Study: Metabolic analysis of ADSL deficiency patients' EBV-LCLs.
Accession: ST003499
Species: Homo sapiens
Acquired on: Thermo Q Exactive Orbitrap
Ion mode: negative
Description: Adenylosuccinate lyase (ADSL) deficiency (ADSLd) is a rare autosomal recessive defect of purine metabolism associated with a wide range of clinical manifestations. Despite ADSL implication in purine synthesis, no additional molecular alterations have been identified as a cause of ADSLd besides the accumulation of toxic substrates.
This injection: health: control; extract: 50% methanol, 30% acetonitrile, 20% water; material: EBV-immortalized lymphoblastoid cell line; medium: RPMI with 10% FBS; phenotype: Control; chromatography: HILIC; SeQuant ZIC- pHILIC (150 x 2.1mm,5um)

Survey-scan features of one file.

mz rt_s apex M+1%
164.035 685 2.2e5 -
142.917 685 1.8e5 -
166.957 685 1.8e5 -
140.919 685 1.6e5 -
229.083 685 1.2e5 -
94.978 685 8.9e4 -
199.098 685 7.3e4 -
126.056 685 6.3e4 -
192.988 685 6.1e4 -
181.072 685 6.0e4 -
136.040 685 5.3e4 -
232.925 686 6.2e5 -
96.977 686 4.8e5 -
87.009 686 3.1e5 -
146.966 686 1.3e5 -
252.884 686 1.2e5 42
233.924 686 1.1e5 -
253.050 686 1.1e5 -
222.765 686 8.0e4 -
185.045 686 7.9e4 -
234.922 686 6.3e4 -
147.066 686 6.0e4 -
167.071 686 5.4e4 -
154.947 687 6.9e5 -
274.105 687 6.2e5 10
98.025 687 5.8e5 -
173.957 687 5.6e5 -
174.955 687 3.6e5 -
400.868 687 7.5e4 -
312.915 687 6.6e4 -
268.925 687 6.5e4 -
283.078 687 5.5e4 -
196.903 687 5.1e4 -
73.030 689 6.5e5 -
228.932 689 4.5e5 -
85.030 689 3.5e5 -
125.900 689 2.2e5 -
188.939 689 1.9e5 -
272.883 689 1.6e5 -
254.882 689 1.2e5 -
132.868 689 8.9e4 -
187.098 689 7.9e4 -
80.917 690 2.9e5 -
334.897 690 1.6e5 -
178.815 690 1.6e5 -
294.904 690 1.5e5 -
313.931 690 9.8e4 -
328.879 690 7.8e4 -
310.902 690 7.3e4 -
224.763 690 6.3e4 -
155.947 690 6.2e4 -
169.123 690 5.7e4 -
487.101 691 3.4e5 18
222.915 691 1.4e5 -
176.817 691 1.2e5 -
262.908 691 1.1e5 -
180.813 691 8.6e4 -
103.015 691 6.0e4 -
147.035 691 5.7e4 -
162.960 693 5.0e5 -
193.035 693 4.2e5 -
103.004 693 2.6e5 -
219.164 693 1.1e5 -
345.011 693 8.4e4 -
137.036 693 7.4e4 -
558.065 694 2.0e5 -
239.017 694 9.7e4 -
258.038 694 8.2e4 -
118.918 694 7.0e4 -
169.051 694 5.0e4 -
429.059 695 4.1e5 -
103.040 695 2.5e5 -
203.067 695 1.4e5 -
258.982 696 5.3e5 -
125.900 696 2.4e5 -
239.023 696 1.8e5 -
179.033 696 1.3e5 -
259.022 696 1.2e5 -
179.046 696 1.1e5 -
170.082 696 1.0e5 -
284.099 696 9.8e4 -
269.088 696 9.1e4 -
325.125 696 8.7e4 -
97.030 696 7.9e4 -
257.034 696 7.6e4 -
171.041 696 7.3e4 -
307.003 696 6.7e4 -
209.067 696 6.0e4 -
114.936 696 6.0e4 -
114.902 696 5.2e4 -
168.991 698 7.1e5 -
242.052 698 7.0e5 11
349.162 698 3.8e5 14
99.009 698 3.3e5 -
107.934 698 3.1e5 -
241.031 698 2.3e5 -
125.024 698 1.8e5 -
177.040 698 1.5e5 -
159.030 698 1.2e5 -
141.019 698 1.1e5 -
317.000 698 8.2e4 -
223.046 698 7.9e4 -
139.007 698 6.0e4 -
233.103 698 5.1e4 -
260.980 699 5.7e5 -
201.038 699 4.9e5 -
417.189 699 4.9e5 22
263.039 699 2.9e5 -
191.056 699 1.8e5 -
278.981 699 1.6e5 -
260.089 699 1.6e5 -
245.028 699 1.4e5 -
712.039 699 8.7e4 -
206.067 699 6.3e4 -
283.030 699 5.6e4 -
132.030 700 5.8e5 -
225.062 700 3.1e5 -
222.062 700 2.6e5 -
78.959 700 1.8e5 -
672.021 700 1.8e5 -
221.012 700 1.8e5 -
188.093 700 1.7e5 -
219.049 700 1.6e5 -
235.014 700 1.3e5 -
239.077 700 1.2e5 -
644.024 700 9.9e4 -
285.021 700 9.6e4 -
207.051 700 8.4e4 -
166.996 700 8.3e4 -
650.541 700 8.2e4 -
221.067 700 7.3e4 -
111.009 700 7.2e4 -
244.119 700 6.2e4 -
219.209 700 5.9e4 -
650.040 701 4.6e5 -
392.566 701 3.8e5 25
136.991 701 2.4e5 -
125.900 701 2.1e5 -
639.048 701 1.8e5 52
628.559 701 1.7e5 -
246.968 701 1.4e5 -
199.061 701 1.1e5 -
219.187 701 1.0e5 -
625.049 701 8.7e4 -
494.048 701 8.2e4 -
116.960 701 7.9e4 -
231.087 701 6.4e4 -
123.045 701 5.7e4 -
232.010 703 2.0e5 -
192.018 703 1.1e5 -
124.007 703 7.5e4 -
636.040 703 5.8e4 -
756.004 703 5.6e4 -
78.959 704 1.7e5 -
411.090 704 9.0e4 -
179.031 704 8.8e4 -
251.077 704 5.7e4 -
273.038 705 1.1e5 -
651.043 705 8.9e4 -
160.025 705 8.4e4 -
108.022 705 7.1e4 -
271.119 705 5.6e4 -
134.047 706 4.9e5 -
80.917 706 2.5e5 -
202.072 706 2.2e5 -
134.961 706 1.1e5 -
174.962 706 7.3e4 -
145.087 706 5.8e4 -
199.969 706 5.5e4 -
183.066 706 5.4e4 -
117.929 708 1.1e5 -
262.908 708 8.8e4 -
208.935 708 8.4e4 -
114.934 708 6.9e4 -
140.986 708 6.2e4 -
109.030 708 5.9e4 -
208.098 708 5.6e4 -
613.141 709 4.6e5 25
156.943 709 2.8e5 -
294.904 709 1.5e5 -
206.950 709 1.2e5 -
140.978 709 9.5e4 -
192.911 709 9.0e4 -
143.916 709 8.7e4 -
310.902 709 8.1e4 -
312.915 709 7.5e4 -
154.051 709 5.8e4 -
178.815 710 1.5e5 -
233.924 710 9.9e4 -
155.947 710 7.5e4 -
224.763 710 7.1e4 -
190.016 710 5.3e4 -
394.851 710 5.1e4 -
232.925 711 6.5e5 -
76.970 711 4.2e5 -
228.932 711 4.0e5 -
235.954 711 2.4e5 -
334.897 711 1.5e5 -
252.884 711 1.4e5 39
233.078 711 1.1e5 -
400.868 711 9.8e4 -
112.052 711 9.5e4 -
180.813 711 6.9e4 -
268.924 711 6.2e4 -
80.917 713 3.0e5 -
272.883 713 2.5e5 -
122.968 713 1.7e5 -
369.022 713 1.6e5 -
222.915 713 1.4e5 -
313.931 713 1.2e5 -
328.880 713 8.1e4 -
391.004 713 6.2e4 -
267.160 713 5.8e4 -
267.958 714 1.7e5 -
146.966 714 1.5e5 -
307.951 714 9.7e4 -
94.993 714 9.2e4 -
173.016 714 8.1e4 -
234.922 714 6.6e4 -
195.906 715 2.8e5 -
125.900 715 1.8e5 -
161.994 715 1.6e5 -
201.986 715 1.3e5 -
222.765 715 9.3e4 -
196.903 715 7.9e4 -
83.036 715 7.1e4 -
85.030 717 3.1e5 -
140.919 717 1.4e5 -
142.917 717 1.3e5 -
180.004 717 9.9e4 -
223.994 717 9.5e4 -
94.978 717 8.3e4 -
109.041 717 5.9e4 -
283.078 717 5.3e4 -
227.129 717 5.2e4 -
224.916 718 1.3e5 -
217.989 718 1.0e5 -
74.994 718 8.7e4 -
181.014 718 7.5e4 -
281.031 718 5.7e4 -
158.944 719 3.0e5 -
172.025 719 2.3e5 -
259.971 719 2.1e5 -
357.948 719 1.2e5 -
96.046 719 6.3e4 -
170.997 720 7.0e5 -
103.999 720 6.9e5 -
182.997 720 7.7e4 -
184.025 720 7.7e4 -
163.025 720 6.9e4 -
192.920 720 6.2e4 -
172.992 720 5.7e4 -
197.895 722 3.7e5 -
229.012 722 3.4e5 -
178.884 722 2.4e5 -
194.900 722 2.0e5 -
125.900 722 1.8e5 -
216.981 722 1.7e5 -
199.007 722 1.6e5 -
298.963 722 1.2e5 -
119.035 722 1.0e5 -
272.947 722 8.7e4 -
237.989 723 6.8e5 -
96.966 723 6.7e5 -
71.014 723 2.4e5 -
149.097 723 1.4e5 -
168.981 723 1.1e5 -
177.092 723 1.0e5 -
180.066 723 9.7e4 -
185.118 723 8.8e4 -
96.958 724 1.5e5 -
331.948 724 1.1e5 -
322.045 725 4.3e5 -
133.007 725 3.8e5 -
167.852 725 3.1e5 -
133.028 725 3.1e5 -
256.237 725 2.2e5 -
448.005 725 2.1e5 -
420.022 725 1.5e5 -
114.999 725 5.6e4 -
621.977 727 3.3e5 -
72.993 727 2.1e5 -
545.982 727 1.9e5 -
194.082 727 1.3e5 -
194.928 727 1.1e5 -
142.975 727 7.6e4 -
652.802 727 6.2e4 -
169.850 728 4.8e5 -
71.014 728 4.3e5 -
78.956 728 2.1e5 -
176.927 728 2.0e5 -
216.916 728 7.8e4 -
164.957 728 7.8e4 -
280.036 728 7.2e4 -
91.988 728 5.9e4 -
96.981 729 4.7e5 -
80.965 729 3.2e5 -
330.871 729 2.0e5 -
86.025 729 2.0e5 -
632.782 729 1.9e5 -
135.081 729 1.7e5 -
194.961 729 1.6e5 -
153.092 729 7.7e4 -
90.028 729 6.9e4 -
534.805 730 3.4e5 -
76.970 730 2.6e5 -
171.848 730 1.8e5 -
643.958 730 1.6e5 -
474.814 730 1.5e5 -
406.035 730 1.4e5 -
436.828 730 1.4e5 -
404.054 730 1.3e5 -
97.974 732 3.3e5 -
328.968 732 1.3e5 -
325.875 732 1.3e5 -
185.902 732 1.1e5 -
239.129 732 6.9e4 -
316.910 732 5.5e4 -
255.913 733 3.1e5 -
357.000 733 3.0e5 -
256.918 733 1.9e5 -
133.025 733 1.7e5 -
194.977 733 1.6e5 -
272.924 733 1.6e5 -
194.869 733 1.6e5 -
227.202 733 1.6e5 -
113.061 733 1.5e5 -
624.802 733 7.8e4 -
454.839 734 2.1e5 -
804.791 734 1.4e5 -
336.877 734 1.1e5 -
152.986 736 6.9e5 -
178.940 736 4.7e5 -
608.837 736 4.0e5 -
706.814 736 3.0e5 -
96.996 736 2.9e5 -
252.924 736 2.8e5 -
352.891 736 2.1e5 -
276.895 736 1.9e5 -
127.051 736 5.5e4 -
394.847 737 4.2e5 -
175.946 737 3.6e5 -
432.857 737 2.6e5 -
356.862 737 2.6e5 -
652.757 737 1.4e5 -
543.030 737 1.4e5 -
220.900 737 1.4e5 -
176.912 737 1.3e5 -
392.905 737 1.3e5 -
316.869 737 1.2e5 -
232.902 737 1.1e5 -
249.171 737 1.1e5 -
176.961 737 9.0e4 -
78.952 737 6.1e4 -
414.887 737 5.2e4 -
314.881 738 7.1e5 -
308.058 738 5.0e5 -
586.855 738 3.4e5 -
335.880 738 1.3e5 -
315.880 738 1.2e5 -
194.971 739 2.6e5 -
189.052 739 2.1e5 -
684.832 739 1.8e5 -
156.936 739 1.6e5 -
180.067 739 9.5e4 -
171.031 739 5.1e4 -
152.927 741 5.9e5 -
234.914 741 2.8e5 -
195.951 741 2.6e5 -
256.910 741 2.4e5 -
572.790 741 1.2e5 -
132.946 742 9.6e4 -
97.047 742 9.5e4 -
78.952 742 5.5e4 -
146.046 743 4.4e5 -
232.894 743 2.8e5 -
176.928 743 2.4e5 -
364.945 743 2.1e5 -
78.956 743 1.6e5 -
296.870 743 1.3e5 -
218.933 743 1.2e5 -
96.987 743 1.0e5 -
110.000 743 5.2e4 -
241.012 744 2.0e5 -
194.916 744 1.5e5 -
298.047 744 1.2e5 -
112.052 744 1.1e5 -
164.957 744 9.4e4 -
180.952 746 6.4e5 -
73.029 746 5.2e5 -
176.944 746 3.0e5 -
136.950 746 2.2e5 -
728.796 746 1.8e5 -
535.038 746 1.6e5 -
338.989 746 1.4e5 -
80.963 746 1.1e5 -
131.046 746 8.7e4 -
176.928 747 1.5e5 -
122.033 747 9.9e4 -
144.067 747 8.3e4 -
